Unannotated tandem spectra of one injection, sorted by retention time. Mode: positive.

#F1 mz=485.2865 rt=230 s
| m/z | rel. int. |
|---|---|
| 183.116 | 41 |
| 217.129 | 63 |
| 221.113 | 41 |
| 291.154 | 42 |
| 327.823 | 66 |
| 377.063 | 67 |
| 412.287 | 75 |
| 413.256 | 62 |
| 429.279 | 47 |
| 430.295 | 98 |
| 466.315 | 100 |
| 470.284 | 73 |
| 483.260 | 45 |

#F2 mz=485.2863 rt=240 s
| m/z | rel. int. |
|---|---|
| 137.095 | 14 |
| 213.161 | 18 |
| 223.152 | 25 |
| 227.176 | 23 |
| 228.143 | 15 |
| 228.171 | 16 |
| 237.171 | 12 |
| 241.198 | 13 |
| 319.239 | 16 |
| 337.251 | 65 |
| 338.257 | 29 |
| 345.097 | 15 |
| 412.285 | 92 |
| 413.269 | 51 |
| 414.282 | 22 |
| 415.286 | 12 |
| 430.297 | 51 |
| 431.299 | 19 |
| 434.246 | 12 |
| 448.307 | 39 |
| 449.308 | 24 |
| 466.315 | 84 |
| 467.319 | 43 |
| 468.316 | 13 |
| 470.287 | 42 |
| 476.279 | 21 |
| 483.268 | 29 |
| 485.287 | 100 |

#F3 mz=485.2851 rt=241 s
| m/z | rel. int. |
|---|---|
| 158.083 | 11 |
| 175.140 | 15 |
| 198.112 | 13 |
| 209.131 | 29 |
| 213.162 | 18 |
| 227.141 | 16 |
| 227.176 | 16 |
| 241.202 | 17 |
| 294.230 | 11 |
| 295.172 | 12 |
| 319.238 | 17 |
| 337.254 | 55 |
| 338.258 | 10 |
| 339.256 | 14 |
| 364.103 | 11 |
| 396.263 | 11 |
| 412.284 | 100 |
| 413.269 | 30 |
| 414.294 | 13 |
| 430.294 | 61 |
| 431.293 | 23 |
| 448.304 | 26 |
| 466.315 | 49 |
| 467.319 | 34 |
| 470.290 | 20 |
| 476.785 | 25 |
| 477.294 | 18 |
| 485.290 | 60 |

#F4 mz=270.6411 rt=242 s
| m/z | rel. int. |
|---|---|
| 109.104 | 28 |
| 121.099 | 58 |
| 131.082 | 31 |
| 165.062 | 34 |
| 166.154 | 25 |
| 170.006 | 36 |
| 175.018 | 23 |
| 177.064 | 33 |
| 197.105 | 33 |
| 204.125 | 45 |
| 209.110 | 57 |
| 225.114 | 35 |
| 229.221 | 33 |
| 235.122 | 29 |
| 244.118 | 31 |
| 253.140 | 66 |
| 262.141 | 100 |
| 267.148 | 33 |
| 268.179 | 23 |
| 269.127 | 44 |

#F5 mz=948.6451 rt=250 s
| m/z | rel. int. |
|---|---|
| 319.240 | 1 |
| 337.254 | 8 |
| 338.255 | 2 |
| 412.284 | 34 |
| 413.288 | 15 |
| 414.291 | 3 |
| 430.295 | 29 |
| 431.296 | 6 |
| 432.301 | 1 |
| 448.306 | 10 |
| 466.317 | 18 |
| 467.319 | 5 |
| 470.291 | 2 |
| 483.344 | 6 |
| 484.346 | 2 |
| 488.298 | 100 |
| 489.299 | 18 |
| 504.261 | 13 |
| 505.264 | 5 |
| 522.267 | 2 |
| 717.938 | 3 |
| 718.444 | 2 |
| 718.947 | 2 |
| 931.623 | 14 |
| 932.626 | 8 |
| 933.632 | 3 |
| 934.631 | 1 |
| 948.649 | 4 |

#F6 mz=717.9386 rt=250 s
| m/z | rel. int. |
|---|---|
| 147.121 | 6 |
| 213.164 | 6 |
| 227.143 | 13 |
| 229.156 | 7 |
| 319.241 | 7 |
| 337.252 | 43 |
| 338.254 | 21 |
| 412.285 | 90 |
| 413.286 | 25 |
| 430.295 | 34 |
| 431.294 | 11 |
| 432.293 | 7 |
| 448.305 | 31 |
| 449.309 | 12 |
| 466.313 | 47 |
| 467.317 | 19 |
| 468.322 | 11 |
| 485.287 | 7 |
| 485.784 | 9 |
| 488.298 | 19 |
| 489.299 | 11 |
| 504.261 | 100 |
| 505.266 | 34 |
| 506.262 | 10 |
| 509.265 | 8 |
| 522.268 | 17 |
| 523.272 | 10 |
| 717.942 | 27 |

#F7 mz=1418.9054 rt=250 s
| m/z | rel. int. |
|---|---|
| 412.280 | 4 |
| 430.291 | 6 |
| 431.301 | 5 |
| 448.305 | 13 |
| 449.314 | 3 |
| 466.315 | 18 |
| 467.316 | 6 |
| 485.283 | 2 |
| 488.297 | 100 |
| 489.301 | 30 |
| 489.352 | 4 |
| 490.309 | 6 |
| 717.941 | 2 |
| 718.441 | 4 |
| 931.622 | 3 |
| 932.634 | 2 |
| 933.641 | 2 |
| 953.607 | 48 |
| 954.608 | 29 |
| 955.613 | 10 |
| 956.619 | 3 |
| 969.563 | 6 |
| 970.571 | 5 |
| 971.570 | 3 |
| 1183.243 | 2 |
| 1183.754 | 2 |
| 1416.918 | 3 |
| 1418.916 | 3 |

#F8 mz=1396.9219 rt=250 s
| m/z | rel. int. |
|---|---|
| 337.250 | 2 |
| 338.258 | 3 |
| 412.285 | 29 |
| 413.286 | 11 |
| 414.299 | 2 |
| 430.295 | 70 |
| 431.296 | 19 |
| 432.300 | 1 |
| 448.304 | 46 |
| 449.307 | 13 |
| 450.312 | 4 |
| 466.316 | 100 |
| 467.039 | 1 |
| 467.319 | 32 |
| 468.319 | 4 |
| 469.320 | 2 |
| 913.624 | 1 |
| 931.622 | 74 |
| 932.627 | 36 |
| 933.628 | 14 |
| 934.637 | 2 |
| 1396.935 | 6 |

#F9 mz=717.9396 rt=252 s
| m/z | rel. int. |
|---|---|
| 161.134 | 7 |
| 227.141 | 5 |
| 319.236 | 15 |
| 337.253 | 12 |
| 338.248 | 5 |
| 412.284 | 52 |
| 413.292 | 22 |
| 414.291 | 7 |
| 430.296 | 26 |
| 431.298 | 11 |
| 448.302 | 10 |
| 449.308 | 5 |
| 466.317 | 37 |
| 467.320 | 24 |
| 485.274 | 7 |
| 488.300 | 18 |
| 490.316 | 5 |
| 504.265 | 100 |
| 505.272 | 37 |
| 506.276 | 9 |
| 522.282 | 7 |
| 717.949 | 30 |

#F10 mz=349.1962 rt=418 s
| m/z | rel. int. |
|---|---|
| 163.041 | 6 |
| 199.025 | 7 |
| 215.021 | 7 |
| 262.085 | 7 |
| 349.199 | 100 |

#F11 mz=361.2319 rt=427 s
| m/z | rel. int. |
|---|---|
| 152.049 | 8 |
| 333.158 | 5 |
| 359.206 | 6 |
| 361.233 | 100 |

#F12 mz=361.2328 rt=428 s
| m/z | rel. int. |
|---|---|
| 97.068 | 6 |
| 187.152 | 5 |
| 243.129 | 5 |
| 277.141 | 3 |
| 301.146 | 4 |
| 359.218 | 5 |
| 361.235 | 100 |

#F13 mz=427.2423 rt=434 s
| m/z | rel. int. |
|---|---|
| 100.979 | 7 |
| 103.058 | 7 |
| 105.067 | 10 |
| 107.086 | 11 |
| 109.102 | 7 |
| 121.100 | 9 |
| 123.118 | 6 |
| 130.163 | 6 |
| 133.101 | 5 |
| 133.120 | 8 |
| 147.116 | 5 |
| 169.101 | 7 |
| 173.040 | 7 |
| 175.144 | 10 |
| 185.131 | 5 |
| 197.135 | 5 |
| 309.212 | 6 |
| 367.223 | 100 |
| 368.227 | 22 |
| 369.241 | 19 |
| 370.235 | 6 |
| 395.174 | 5 |
| 427.243 | 67 |

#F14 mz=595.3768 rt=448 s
| m/z | rel. int. |
|---|---|
| 180.043 | 5 |
| 243.123 | 6 |
| 295.202 | 3 |
| 317.167 | 4 |
| 317.212 | 6 |
| 339.141 | 4 |
| 426.734 | 6 |
| 469.234 | 4 |
| 595.379 | 100 |

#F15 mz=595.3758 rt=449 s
| m/z | rel. int. |
|---|---|
| 215.129 | 5 |
| 301.143 | 6 |
| 319.231 | 3 |
| 331.177 | 5 |
| 436.274 | 5 |
| 509.274 | 5 |
| 537.298 | 5 |
| 595.382 | 100 |

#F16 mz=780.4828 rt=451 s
| m/z | rel. int. |
|---|---|
| 184.090 | 4 |
| 207.094 | 4 |
| 370.179 | 4 |
| 399.215 | 4 |
| 538.067 | 4 |
| 725.081 | 6 |
| 780.486 | 100 |

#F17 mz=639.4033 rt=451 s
| m/z | rel. int. |
|---|---|
| 157.829 | 6 |
| 199.094 | 6 |
| 335.127 | 6 |
| 343.226 | 10 |
| 361.241 | 9 |
| 362.241 | 7 |
| 363.247 | 6 |
| 554.288 | 7 |
| 636.464 | 4 |
| 639.409 | 100 |

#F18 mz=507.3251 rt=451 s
| m/z | rel. int. |
|---|---|
| 156.077 | 6 |
| 200.098 | 5 |
| 227.208 | 8 |
| 243.114 | 5 |
| 335.121 | 5 |
| 377.302 | 10 |
| 381.183 | 5 |
| 421.227 | 11 |
| 445.657 | 7 |
| 507.326 | 100 |

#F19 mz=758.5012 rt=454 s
| m/z | rel. int. |
|---|---|
| 111.119 | 15 |
| 139.110 | 30 |
| 171.136 | 23 |
| 172.141 | 6 |
| 175.029 | 9 |
| 193.124 | 7 |
| 213.209 | 8 |
| 219.111 | 10 |
| 270.253 | 6 |
| 291.167 | 19 |
| 298.239 | 100 |
| 299.240 | 25 |
| 299.276 | 8 |
| 300.247 | 10 |
| 349.217 | 8 |
| 361.231 | 5 |
| 367.192 | 5 |
| 629.424 | 47 |
| 630.425 | 15 |
| 755.800 | 7 |

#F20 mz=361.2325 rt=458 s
| m/z | rel. int. |
|---|---|
| 91.053 | 7 |
| 105.073 | 7 |
| 115.973 | 7 |
| 119.083 | 5 |
| 135.077 | 7 |
| 148.082 | 7 |
| 189.129 | 8 |
| 209.153 | 7 |
| 301.139 | 14 |
| 302.141 | 8 |
| 359.234 | 5 |
| 361.235 | 100 |

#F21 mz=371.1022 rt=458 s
| m/z | rel. int. |
|---|---|
| 92.063 | 5 |
| 95.092 | 4 |
| 107.084 | 9 |
| 109.066 | 4 |
| 111.079 | 7 |
| 113.025 | 5 |
| 125.062 | 4 |
| 133.099 | 7 |
| 137.100 | 5 |
| 138.034 | 5 |
| 139.074 | 7 |
| 140.082 | 5 |
| 153.127 | 5 |
| 154.095 | 4 |
| 166.068 | 4 |
| 167.067 | 16 |
| 168.077 | 9 |
| 182.094 | 24 |
| 183.101 | 4 |
| 189.088 | 5 |
| 195.100 | 13 |
| 202.138 | 5 |
| 227.127 | 12 |
| 275.124 | 4 |
| 289.141 | 5 |
| 369.105 | 100 |
| 369.174 | 7 |
| 371.103 | 84 |

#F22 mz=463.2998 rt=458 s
| m/z | rel. int. |
|---|---|
| 142.058 | 10 |
| 169.017 | 6 |
| 215.090 | 7 |
| 307.157 | 5 |
| 342.252 | 6 |
| 368.198 | 6 |
| 377.189 | 4 |
| 381.330 | 7 |
| 400.120 | 6 |
| 461.226 | 6 |
| 461.263 | 4 |
| 463.305 | 100 |

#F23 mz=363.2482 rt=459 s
| m/z | rel. int. |
|---|---|
| 151.065 | 9 |
| 159.119 | 7 |
| 171.118 | 9 |
| 263.193 | 6 |
| 264.245 | 6 |
| 288.185 | 7 |
| 289.147 | 9 |
| 327.241 | 6 |
| 347.284 | 5 |
| 361.232 | 44 |
| 363.250 | 100 |

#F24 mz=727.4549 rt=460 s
| m/z | rel. int. |
|---|---|
| 337.236 | 5 |
| 361.231 | 5 |
| 362.169 | 5 |
| 363.249 | 14 |
| 380.193 | 7 |
| 385.239 | 8 |
| 386.207 | 5 |
| 386.236 | 8 |
| 429.263 | 5 |
| 724.525 | 6 |
| 727.458 | 100 |

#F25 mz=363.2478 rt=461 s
| m/z | rel. int. |
|---|---|
| 119.085 | 5 |
| 120.091 | 5 |
| 144.096 | 4 |
| 157.101 | 3 |
| 289.152 | 6 |
| 302.073 | 5 |
| 307.158 | 7 |
| 319.266 | 4 |
| 329.059 | 5 |
| 361.234 | 22 |
| 363.250 | 100 |

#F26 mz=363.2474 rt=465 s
| m/z | rel. int. |
|---|---|
| 95.051 | 6 |
| 115.055 | 4 |
| 117.070 | 5 |
| 129.071 | 9 |
| 143.020 | 6 |
| 147.119 | 6 |
| 165.072 | 5 |
| 183.117 | 4 |
| 207.142 | 6 |
| 223.770 | 6 |
| 239.096 | 6 |
| 249.144 | 9 |
| 266.111 | 5 |
| 289.146 | 8 |
| 361.237 | 18 |
| 363.250 | 100 |

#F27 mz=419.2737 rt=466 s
| m/z | rel. int. |
|---|---|
| 154.012 | 5 |
| 171.054 | 4 |
| 183.082 | 4 |
| 262.160 | 4 |
| 293.137 | 6 |
| 313.177 | 4 |
| 319.221 | 9 |
| 320.251 | 5 |
| 359.216 | 4 |
| 372.428 | 4 |
| 417.181 | 3 |
| 419.278 | 100 |

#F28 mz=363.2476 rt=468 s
| m/z | rel. int. |
|---|---|
| 143.083 | 5 |
| 149.028 | 7 |
| 149.133 | 4 |
| 151.111 | 6 |
| 157.889 | 6 |
| 162.085 | 8 |
| 187.113 | 6 |
| 282.193 | 7 |
| 289.146 | 6 |
| 290.154 | 5 |
| 296.256 | 6 |
| 305.112 | 5 |
| 338.217 | 7 |
| 345.245 | 8 |
| 347.263 | 6 |
| 361.234 | 18 |
| 363.252 | 100 |

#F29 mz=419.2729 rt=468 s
| m/z | rel. int. |
|---|---|
| 263.232 | 5 |
| 289.155 | 7 |
| 293.135 | 4 |
| 311.183 | 5 |
| 333.159 | 4 |
| 359.230 | 3 |
| 372.174 | 5 |
| 417.283 | 3 |
| 419.277 | 100 |

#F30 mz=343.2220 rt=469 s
| m/z | rel. int. |
|---|---|
| 123.122 | 6 |
| 131.083 | 10 |
| 137.055 | 5 |
| 139.132 | 7 |
| 149.099 | 5 |
| 157.143 | 6 |
| 159.118 | 10 |
| 192.042 | 7 |
| 195.140 | 5 |
| 240.228 | 5 |
| 273.145 | 4 |
| 305.121 | 5 |
| 341.214 | 12 |
| 343.225 | 100 |

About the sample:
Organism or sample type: Cyanobacteria
Mass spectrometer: maXis
Preparation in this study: Crude extracts of field-collected cyanobacteria analysed by LC-MS/MS on a Bruker maXis instrument.
Study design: A crude extract library of field-collected marine cyanobacteria from Panama and the Red Sea, profiled by LC-MS/MS for natural product discovery. Each run is a different field collection, with no designed comparison between groups.
Method: maXis LC-MS/MS
Material: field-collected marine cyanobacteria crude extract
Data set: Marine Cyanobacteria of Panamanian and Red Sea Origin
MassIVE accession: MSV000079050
